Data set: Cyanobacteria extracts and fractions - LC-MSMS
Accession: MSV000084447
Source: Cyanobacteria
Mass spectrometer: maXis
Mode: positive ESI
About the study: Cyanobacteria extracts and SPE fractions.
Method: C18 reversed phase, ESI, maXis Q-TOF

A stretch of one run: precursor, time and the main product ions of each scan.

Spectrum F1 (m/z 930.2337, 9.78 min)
**large (> 15 %)** 223.0458; 284.9965; 299.0497; 300.0497; 301.0467; 355.0605; 356.0614; 357.0587; 358.0586; 359.0185; 360.0209; 361.0179; 371.0915; 372.0930; 373.0898; 429.0818; 430.0828; 431.0806; 432.0801; 930.2313
**small (≤ 15 %)** 224.0464; 281.0381; 285.9962; 286.9949; 359.0532; 362.0175; 374.0894; 447.1122

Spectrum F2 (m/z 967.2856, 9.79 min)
**large (> 15 %)** 167.0328; 223.0455; 239.0783; 299.0500; 355.0602; 356.0618; 357.0584; 359.0183; 371.0931; 429.0826; 430.0836; 431.0841; 445.1135
**small (≤ 15 %)** 147.0395; 149.0187; 221.0664; 225.0267; 281.0351; 284.9959; 297.0668; 341.0075; 360.0182; 361.0145; 372.0959; 373.0790; 415.0296; 446.1215; 503.0980

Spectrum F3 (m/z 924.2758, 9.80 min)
**large (> 15 %)** 223.0458; 284.9966; 299.0492; 355.0605; 356.0615; 357.0589; 359.0194; 371.0931; 429.0826
**small (≤ 15 %)** 149.0196; 167.0315; 225.0253; 239.0775; 266.9841; 281.0378; 297.0699; 300.0500; 341.0077; 358.0589; 360.0197; 361.0174; 372.0936; 373.0855; 415.0307; 430.0827; 431.0813; 445.1141; 446.1163

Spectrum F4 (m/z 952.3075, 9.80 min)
**large (> 15 %)** 149.0204; 167.0334; 225.0248; 239.0784; 281.0368; 284.9977; 299.0494; 341.0088; 355.0591; 356.0622; 357.0573; 359.0200; 371.0938; 415.0276; 429.0807; 430.0820; 433.0680; 434.0698; 467.1004; 468.0978; 541.1168; 542.1196; 543.1149; 615.1404; 616.1411; 950.6502
**small (≤ 15 %)** 300.0487; 360.0189

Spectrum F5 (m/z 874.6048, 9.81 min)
**large (> 15 %)** 874.6034
**small (≤ 15 %)** 99.0485; 117.0617; 157.0974; 175.1116; 186.1008; 215.1248; 233.1567; 293.1991; 299.0482; 351.2443; 355.0609; 371.0943; 505.3295; 563.3696; 679.4565; 719.4888; 872.1615; 872.6014

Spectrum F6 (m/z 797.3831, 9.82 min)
**large (> 15 %)** 797.3830
**small (≤ 15 %)** 117.0631; 239.0766; 299.0490; 359.0199; 360.0240; 361.0167; 431.0788; 735.0319; 780.5444; 781.0501; 781.5530; 782.0535; 793.5493; 794.5591; 795.2149; 795.5951

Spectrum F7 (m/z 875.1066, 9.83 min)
**large (> 15 %)** 875.1061
**small (≤ 15 %)** 99.0481; 117.0578; 175.1092; 186.1031; 206.1199; 233.1567; 299.0440; 351.2422; 352.2468; 355.0602; 447.2856; 505.3291; 563.3787; 719.9962; 811.4720; 872.1677; 872.6051; 873.6019

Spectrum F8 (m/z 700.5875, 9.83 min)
**large (> 15 %)** 700.5868
**small (≤ 15 %)** 334.2263; 355.0616; 697.5831; 698.5735

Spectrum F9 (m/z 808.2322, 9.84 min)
**large (> 15 %)** 116.0239; 172.0925; 602.1379; 603.1392; 604.1393; 605.1396; 606.1411; 806.2274; 808.2308
**small (≤ 15 %)** 128.1154; 170.0759; 173.1304; 204.0695; 355.0613; 356.0582; 357.0605; 359.0187; 555.2155; 565.1158; 567.1407; 568.1445; 569.1485; 570.1592; 571.1569; 583.2491; 607.1421; 805.5452; 806.5480

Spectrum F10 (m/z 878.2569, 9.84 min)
**large (> 15 %)** 874.6048; 875.1059; 875.6088; 876.1117; 876.6152
**small (≤ 15 %)** 239.0785; 355.0605; 719.4917; 719.9995; 811.4679; 812.4684; 878.2469

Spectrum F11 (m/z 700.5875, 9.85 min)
**large (> 15 %)** 700.5871
**small (≤ 15 %)** 301.1988; 334.2264; 698.5688

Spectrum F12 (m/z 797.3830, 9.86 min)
**large (> 15 %)** 797.3821
**small (≤ 15 %)** 149.0209; 213.1320; 225.0260; 239.0776; 299.0479; 343.0061; 355.0627; 359.0221; 360.0216; 361.0159; 431.0811; 432.0766; 447.1109; 474.9974; 734.5233; 735.0292; 735.5371; 774.5651; 780.5474; 781.0605; 781.5677; 793.5764; 794.2101; 794.5447; 795.2048; 795.5820

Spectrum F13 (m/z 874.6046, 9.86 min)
**large (> 15 %)** 874.6030
**small (≤ 15 %)** 117.0628; 149.0196; 157.0805; 175.1098; 186.1012; 225.0219; 239.0793; 299.0495; 351.2426; 352.2422; 355.0626; 356.0609; 389.2473; 429.0760; 519.1002; 541.1220; 563.3854; 594.9359; 811.4671; 837.5786; 871.1980; 871.6603; 872.1289; 872.1806; 872.5558; 872.6017; 872.6439

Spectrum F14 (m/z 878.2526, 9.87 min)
**large (> 15 %)** 874.6033; 875.1071; 875.6085; 876.1087; 876.6155
**small (≤ 15 %)** 149.0182; 167.0336; 221.0698; 239.0773; 299.0487; 355.0635; 371.0959; 475.0014; 594.9345; 719.4905; 719.9948; 811.4709; 812.4680; 875.3051; 878.2537

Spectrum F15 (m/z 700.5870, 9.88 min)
**large (> 15 %)** 700.5869
**small (≤ 15 %)** 301.2030; 334.2232; 698.5711

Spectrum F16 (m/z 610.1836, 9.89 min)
**large (> 15 %)** 221.0656; 239.0779; 284.9961; 299.0488; 355.0597; 356.0603; 357.0587
**small (≤ 15 %)** 73.0105; 147.0398; 149.0195; 167.0320; 240.0792; 241.0762; 266.9845; 281.0367; 285.9964; 286.9940; 300.0497; 301.0479; 303.0086; 344.9659; 373.0719; 400.9764; 415.0286; 416.0294; 418.9889; 419.9894; 489.0518

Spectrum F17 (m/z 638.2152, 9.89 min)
**large (> 15 %)** 109.0691; 116.0211; 135.0924; 156.1127; 239.0733; 255.2161; 256.2210; 266.9901; 276.2122; 283.2497; 284.2853; 355.0533; 379.1827; 395.1732; 406.2031; 418.4265; 511.3215; 574.5067; 618.5765; 635.1432; 635.5246; 636.4166; 636.4877

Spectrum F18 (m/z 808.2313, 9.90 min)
**large (> 15 %)** 116.0228; 172.0920; 602.1369; 603.1381; 604.1401; 605.1412; 606.1403; 806.2305; 808.2321
**small (≤ 15 %)** 117.0611; 128.1147; 170.0774; 173.0962; 173.1291; 204.0672; 475.9945; 535.1689; 536.1650; 565.1234; 566.1266; 567.1422; 568.1437; 569.1428; 570.1556; 571.1529; 583.2516; 607.1429; 805.6216

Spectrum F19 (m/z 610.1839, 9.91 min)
**large (> 15 %)** 149.0194; 221.0659; 239.0781; 284.9962; 299.0487; 355.0602; 356.0607; 357.0582
**small (≤ 15 %)** 73.0104; 147.0399; 167.0320; 222.0666; 225.0253; 240.0798; 266.9843; 281.0367; 285.9960; 286.9940; 300.0497; 301.0471; 303.0080; 344.9664; 400.9770; 401.9769; 415.0300; 416.0301; 418.9883; 419.9906

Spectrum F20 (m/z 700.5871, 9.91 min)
**large (> 15 %)** 700.5869
**small (≤ 15 %)** 301.2014; 334.2263; 682.5741; 698.5699

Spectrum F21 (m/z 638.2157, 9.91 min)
**large (> 15 %)** 97.0660; 123.0876; 127.0518; 139.0792; 175.1157; 276.2189; 279.0758; 311.3069; 355.0609; 356.0582; 379.1764; 385.2938; 397.2028; 574.5159; 617.4368; 618.5839; 619.5748; 620.5851; 635.1279; 635.4316; 635.4919; 635.5530; 636.0974; 636.1540; 636.4240; 636.4847; 636.5992; 638.2174

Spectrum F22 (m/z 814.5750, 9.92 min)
**large (> 15 %)** 811.4680; 812.4678; 814.5761
**small (≤ 15 %)** 115.0827; 173.1295; 221.0659; 225.0248; 231.1813; 239.0765; 299.0526; 313.2594; 339.2794; 355.0612; 359.0204; 415.0330; 534.9635; 555.2125; 577.5182; 583.2560; 589.4775; 606.1426; 607.1353; 608.1387; 811.0779; 811.2319; 811.5582; 812.2316; 812.5536

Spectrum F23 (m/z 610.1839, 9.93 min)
**large (> 15 %)** 149.0197; 221.0662; 239.0783; 284.9961; 299.0492; 355.0602; 356.0609; 357.0581
**small (≤ 15 %)** 73.0106; 147.0402; 167.0322; 222.0672; 225.0245; 240.0793; 266.9845; 281.0372; 282.0371; 285.9971; 286.9944; 300.0499; 301.0464; 344.9666; 373.0724; 400.9784; 401.9778; 415.0290; 418.9891; 419.9896

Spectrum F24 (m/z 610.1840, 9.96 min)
**large (> 15 %)** 149.0196; 167.0323; 221.0663; 239.0782; 266.9843; 281.0375; 284.9963; 299.0495; 355.0604; 356.0611; 357.0585
**small (≤ 15 %)** 73.0105; 147.0402; 222.0671; 225.0258; 240.0790; 241.0766; 285.9963; 286.9948; 300.0501; 301.0471; 344.9667; 400.9776; 401.9772; 415.0297; 416.0320; 418.9885; 419.9894

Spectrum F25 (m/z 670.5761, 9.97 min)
**large (> 15 %)** 670.5763
**small (≤ 15 %)** 223.0471; 225.0262; 239.0781; 281.0366; 284.9960; 299.0480; 341.0087; 355.0593; 356.0596; 359.0193; 360.0170; 650.5483; 652.5618; 653.5634; 667.4557; 667.5460; 667.7861; 668.1244; 668.5473

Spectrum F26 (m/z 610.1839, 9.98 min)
**large (> 15 %)** 149.0198; 167.0320; 221.0653; 239.0778; 266.9855; 281.0378; 284.9969; 299.0494; 355.0607; 356.0611; 357.0583
**small (≤ 15 %)** 73.0108; 147.0394; 222.0665; 225.0255; 240.0789; 282.0381; 285.9960; 286.9949; 300.0498; 301.0482; 344.9657; 373.0698; 400.9791; 415.0297; 416.0275; 418.9889; 419.9878

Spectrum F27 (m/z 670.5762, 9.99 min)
**large (> 15 %)** 670.5764
**small (≤ 15 %)** 225.0240; 284.9982; 299.0500; 355.0600; 359.0191; 360.0187; 650.5488; 652.5707; 653.5678; 667.4558; 667.7916; 668.1288; 668.5537

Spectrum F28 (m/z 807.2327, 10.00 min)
**large (> 15 %)** 172.0930; 602.1391; 603.1395; 604.1398; 807.2323
**small (≤ 15 %)** 116.0229; 173.1294; 174.0881; 204.0665; 231.1807; 351.2435; 429.2722; 555.2205; 567.1390; 568.1439; 569.1447; 583.2503; 600.1392; 605.1396; 606.1381; 607.1434; 670.5747; 671.5764; 803.5977; 804.2272; 804.5652; 804.6065; 805.5914

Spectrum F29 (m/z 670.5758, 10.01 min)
**large (> 15 %)** 670.5757
**small (≤ 15 %)** 167.0324; 225.0247; 239.0773; 284.9957; 341.0071; 355.0628; 356.0639; 359.0195; 360.0208; 361.0188; 652.5615; 667.4490; 667.5521; 667.7888; 668.1306; 668.5515

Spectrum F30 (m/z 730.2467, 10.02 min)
**large (> 15 %)** 237.0623; 238.0635
**small (≤ 15 %)** 163.0366; 181.0485; 223.0451; 239.0609; 240.0629; 299.0500; 311.0864; 312.0849; 685.4387; 686.4402; 687.4472; 728.6148

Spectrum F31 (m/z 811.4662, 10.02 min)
**large (> 15 %)** 604.1405; 808.2323; 808.5624; 809.2319; 809.5692; 811.4665
**small (≤ 15 %)** 116.0229; 128.1170; 170.0757; 172.0924; 204.0662; 270.9700; 555.2168; 556.2212; 569.1403; 571.1464; 583.2520; 584.2546; 589.4797; 602.1387; 603.1426; 605.1384; 606.1431; 607.1428; 608.1404; 807.5519; 808.0552; 809.0659

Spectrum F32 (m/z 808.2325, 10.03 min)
**large (> 15 %)** 116.0234; 172.0926; 583.2486; 602.1373; 603.1394; 604.1391; 605.1371; 606.1385; 806.2286; 808.2325
**small (≤ 15 %)** 118.0189; 128.1151; 170.0755; 204.0689; 555.2189; 556.2289; 567.1417; 568.1412; 569.1421; 570.1500; 571.1633; 607.1413; 664.3233; 670.5842; 804.6080; 805.5869; 806.5622; 806.5870

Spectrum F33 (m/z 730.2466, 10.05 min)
**large (> 15 %)** 237.0620; 238.0629; 685.4360; 686.4399; 687.4433
**small (≤ 15 %)** 163.0359; 181.0488; 223.0442; 239.0602; 240.0603; 299.0490; 311.0852; 312.0872; 355.0589; 688.4471

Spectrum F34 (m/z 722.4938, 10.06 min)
**large (> 15 %)** 495.2621; 551.3266; 607.3900; 663.4541; 685.4368; 686.4406
**small (≤ 15 %)** 439.1969; 440.2005; 496.2659; 497.2664; 552.3302; 553.3311; 608.3940; 609.3956; 664.4581; 665.4608; 703.4462

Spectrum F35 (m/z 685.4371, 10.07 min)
**large (> 15 %)** 685.4370

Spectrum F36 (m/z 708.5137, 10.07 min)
**large (> 15 %)** 495.2621; 496.2660; 551.3265; 552.3297; 607.3902; 608.3941; 663.4541; 664.4578
**small (≤ 15 %)** 383.1326; 439.1975; 440.2012; 497.2686; 553.3325; 554.3364; 609.3962; 610.3995; 665.4608; 666.4632; 708.5138

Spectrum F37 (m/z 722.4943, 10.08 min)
**large (> 15 %)** 495.2621; 551.3264; 607.3909; 608.3944; 663.4542; 685.4371; 686.4409
**small (≤ 15 %)** 439.1975; 440.2021; 496.2659; 497.2702; 552.3304; 553.3334; 609.3989; 664.4581; 665.4613; 703.4474

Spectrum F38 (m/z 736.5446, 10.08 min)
**large (> 15 %)** 74.0602; 495.2660; 551.3262; 607.3910; 663.4549
**small (≤ 15 %)** 75.0643; 237.0600; 238.0607; 239.0578; 435.2154; 439.1931; 491.2708; 496.2607; 552.3275; 608.3979; 647.4300; 648.4248; 664.4545; 665.4514; 669.4706; 670.5767; 692.4197; 692.9117; 693.4222; 720.3803; 721.3936; 733.5465; 734.5378

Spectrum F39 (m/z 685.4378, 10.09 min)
**large (> 15 %)** 685.4379

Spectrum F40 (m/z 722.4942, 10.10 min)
**large (> 15 %)** 495.2626; 496.2663; 551.3268; 552.3304; 607.3910; 608.3945; 663.4548; 664.4579; 685.4376; 686.4408
**small (≤ 15 %)** 383.1325; 439.1974; 440.2019; 497.2694; 553.3345; 609.3972; 665.4604; 687.4447; 703.4471

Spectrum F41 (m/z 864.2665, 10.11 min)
**large (> 15 %)** 237.0621; 299.0494; 355.0602; 356.0612; 357.0595; 359.0196; 371.0924; 429.0824
**small (≤ 15 %)** 149.0194; 167.0321; 223.0452; 225.0252; 238.0637; 239.0745; 281.0367; 284.9961; 297.0698; 300.0508; 341.0076; 360.0193; 361.0173; 372.0921; 373.0864; 415.0295; 430.0838; 431.0802; 445.1143; 446.1164

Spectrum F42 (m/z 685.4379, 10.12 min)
**large (> 15 %)** 685.4380

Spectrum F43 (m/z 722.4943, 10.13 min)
**large (> 15 %)** 495.2631; 496.2661; 551.3272; 552.3309; 607.3914; 608.3947; 663.4548; 664.4587; 685.4377; 686.4411
**small (≤ 15 %)** 383.1322; 439.1991; 440.2011; 497.2699; 553.3340; 609.3980; 665.4616; 687.4434; 703.4465

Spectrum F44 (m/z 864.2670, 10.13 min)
**large (> 15 %)** 237.0625; 299.0493; 355.0603; 356.0614; 357.0584; 359.0193; 371.0929; 429.0825
**small (≤ 15 %)** 149.0192; 223.0455; 225.0254; 238.0633; 239.0732; 281.0371; 284.9966; 297.0697; 300.0500; 301.0471; 341.0080; 360.0203; 361.0172; 372.0930; 373.0847; 415.0305; 430.0836; 431.0814; 445.1143; 446.1146

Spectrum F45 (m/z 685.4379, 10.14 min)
**large (> 15 %)** 685.4372

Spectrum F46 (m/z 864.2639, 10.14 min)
**large (> 15 %)** 237.0622; 299.0491; 355.0603; 356.0610; 357.0583; 359.0190; 371.0923; 429.0826
**small (≤ 15 %)** 149.0195; 223.0457; 225.0253; 238.0627; 239.0734; 281.0371; 284.9961; 297.0697; 300.0494; 301.0480; 341.0074; 360.0193; 361.0173; 372.0934; 373.0837; 415.0301; 430.0829; 431.0809; 445.1143; 446.1150

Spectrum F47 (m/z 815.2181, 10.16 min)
**large (> 15 %)** 149.0196; 167.0324; 221.0663; 239.0783; 281.0373; 284.9962; 299.0490; 300.0500; 355.0604; 356.0607; 357.0585; 359.0194; 415.0294
**small (≤ 15 %)** 73.0106; 147.0399; 225.0248; 240.0793; 266.9833; 282.0375; 285.9980; 301.0469; 341.0071; 344.9664; 360.0191; 400.9774; 416.0302; 418.9896; 429.0826

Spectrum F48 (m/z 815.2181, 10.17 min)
**large (> 15 %)** 149.0195; 167.0323; 221.0661; 225.0246; 239.0782; 281.0364; 284.9963; 299.0488; 300.0489; 355.0597; 356.0609; 357.0576; 359.0194; 415.0294
**small (≤ 15 %)** 73.0105; 147.0397; 240.0797; 266.9838; 285.9962; 301.0475; 341.0078; 344.9671; 360.0195; 416.0318; 418.9891; 429.0807; 811.4656; 812.4672

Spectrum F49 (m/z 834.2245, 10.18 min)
**large (> 15 %)** 223.0455; 281.0369; 284.9966; 297.0679; 299.0483; 355.0605; 356.0624; 357.0591; 359.0189; 371.0926
**small (≤ 15 %)** 224.0470; 225.0243; 282.0388; 285.9947; 300.0496; 301.0461; 341.0052; 360.0196; 361.0185; 372.0934; 373.0860; 429.0799; 430.0854; 445.1127; 563.4594; 831.5841; 832.0914; 832.6058

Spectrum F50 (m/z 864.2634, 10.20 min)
**large (> 15 %)** 237.0620; 238.0629; 299.0487; 355.0608; 356.0609; 357.0576; 359.0194; 371.0919; 429.0823
**small (≤ 15 %)** 149.0180; 223.0460; 225.0259; 239.0735; 266.9857; 281.0367; 284.9966; 297.0690; 300.0487; 341.0061; 358.0578; 360.0207; 361.0166; 372.0930; 373.0833; 415.0290; 430.0836; 431.0813; 445.1131

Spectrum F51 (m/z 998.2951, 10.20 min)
**large (> 15 %)** 299.0491; 355.0607; 356.0615; 357.0584; 359.0191; 371.0924; 372.0937; 429.0823; 445.1141
**small (≤ 15 %)** 167.0321; 223.0454; 225.0257; 239.0772; 281.0369; 284.9966; 297.0697; 300.0502; 301.0473; 341.0084; 360.0199; 361.0175; 373.0868; 415.0298; 430.0837; 431.0804; 446.1148; 447.1116; 503.1036
